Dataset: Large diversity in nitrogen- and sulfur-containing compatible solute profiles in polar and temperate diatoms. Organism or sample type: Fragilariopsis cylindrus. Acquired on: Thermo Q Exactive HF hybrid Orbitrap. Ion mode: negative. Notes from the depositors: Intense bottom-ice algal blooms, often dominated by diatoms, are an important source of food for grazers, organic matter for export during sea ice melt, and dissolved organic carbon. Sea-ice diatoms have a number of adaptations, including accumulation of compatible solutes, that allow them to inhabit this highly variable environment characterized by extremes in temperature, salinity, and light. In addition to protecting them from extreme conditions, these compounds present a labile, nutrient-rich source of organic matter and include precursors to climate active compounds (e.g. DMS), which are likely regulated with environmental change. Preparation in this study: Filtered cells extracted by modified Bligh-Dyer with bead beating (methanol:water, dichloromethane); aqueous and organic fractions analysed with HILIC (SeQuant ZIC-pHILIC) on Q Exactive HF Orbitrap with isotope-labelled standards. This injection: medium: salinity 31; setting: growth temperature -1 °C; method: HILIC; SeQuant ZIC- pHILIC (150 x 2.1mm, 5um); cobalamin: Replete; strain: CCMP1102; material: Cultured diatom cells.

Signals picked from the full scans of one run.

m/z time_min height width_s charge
210.059 0.05 1.5e7 4 1
141.001 0.05 2.3e6 4 -
226.054 0.05 1.7e6 3 1
184.007 0.05 1.5e6 6 1
182.028 0.05 1.5e6 5 -
61.987 0.08 5.7e7 3 -
80.964 0.08 1.3e7 3 -
85.998 0.08 1.2e7 3 -
68.013 0.08 1.1e7 5 -
131.035 0.08 1.0e7 4 -
82.029 0.08 5.6e6 3 -
65.997 0.08 5.4e6 5 -
108.019 0.08 4.8e6 4 -
96.959 0.08 4.7e6 4 -
86.024 0.08 3.8e6 3 -
98.024 0.08 3.3e6 3 -
69.008 0.08 3.0e6 5 -
96.008 0.08 2.6e6 3 -
88.987 0.08 1.9e6 5 -
75.008 0.08 1.8e6 3 -
72.992 0.08 1.6e6 3 -
114.019 0.08 1.5e6 5 -
74.024 0.08 1.1e6 5 -
115.003 0.08 1.1e6 3 -
87.008 0.08 1.0e6 3 -
164.082 0.08 9.8e5 4 -
72.008 0.08 9.6e5 5 -
100.039 0.08 9.6e5 5 -
154.061 0.08 9.1e5 3 -
71.013 0.08 9.0e5 3 -
88.003 0.08 7.6e5 5 -
112.003 0.08 7.4e5 3 -
116.927 0.09 1.8e7 10 -
136.891 0.09 3.6e6 3 -
135.894 0.09 1.5e6 3 -
216.853 0.09 1.1e6 6 -
99.925 0.09 1.0e6 4 -
112.998 0.09 8.3e5 3 -
88.039 0.13 9.0e6 4 -
283.264 0.14 1.5e6 156 -
60.008 0.16 4.1e6 11 -
60.983 0.16 1.2e6 16 -
114.935 0.16 7.6e5 12 -
255.233 0.17 1.6e6 435 -
61.000 0.17 1.0e6 18 -
212.075 0.19 9.0e7 176 1
60.967 0.19 9.1e5 9 -
61.001 0.21 1.2e6 13 -
61.017 0.22 9.8e5 6 -
107.035 0.29 8.7e5 13 -
61.987 0.38 5.9e6 7 -
106.040 0.48 7.5e6 10 -
61.987 0.48 5.5e6 5 -
83.024 0.48 2.5e6 6 -
65.013 0.48 1.2e6 7 -
82.040 0.48 9.8e5 13 -
145.051 0.48 8.1e5 7 -
60.983 0.52 1.3e6 19 -
60.984 0.62 1.0e6 5 -
65.013 0.64 1.1e6 4 -
82.040 0.64 9.8e5 10 -
156.012 0.67 9.4e6 330 -
61.987 0.67 5.5e6 14 -
61.001 0.70 1.2e6 19 -
83.024 0.76 1.8e6 12 -
61.001 0.79 1.2e6 13 -
166.054 0.84 1.5e6 318 -
60.983 0.85 1.2e6 14 -
65.013 0.87 3.3e6 5 -
83.024 0.87 2.6e6 5 -
109.040 0.87 2.2e6 5 -
91.029 0.87 1.9e6 4 -
82.040 0.87 1.8e6 5 -
92.024 0.87 1.6e6 4 -
68.013 0.87 8.3e5 4 -
106.040 0.88 1.3e7 4 1
107.035 0.88 1.9e6 4 -
132.056 0.88 1.4e6 5 -
130.040 0.88 1.0e6 9 -
145.051 0.88 9.1e5 5 -
120.056 0.88 8.6e5 4 -
105.045 0.88 7.7e5 6 -
61.000 0.91 1.2e6 23 -
61.001 0.95 9.4e5 7 -
106.040 0.96 1.4e7 4 1
107.035 0.96 2.4e6 4 -
132.056 0.96 1.7e6 4 -
91.029 0.96 1.3e6 4 -
120.056 0.96 1.2e6 4 -
145.051 0.96 1.0e6 5 -
121.051 0.96 8.9e5 4 -
61.001 1.10 9.1e5 7 -
60.983 1.24 1.2e6 10 -
61.000 1.38 1.1e6 19 -
61.987 1.49 5.3e6 7 -
82.040 1.50 1.0e6 8 -
132.056 1.50 8.4e5 10 -
116.927 1.55 2.7e6 7 -
60.983 1.55 9.8e5 8 -
61.987 1.57 5.2e6 10 -
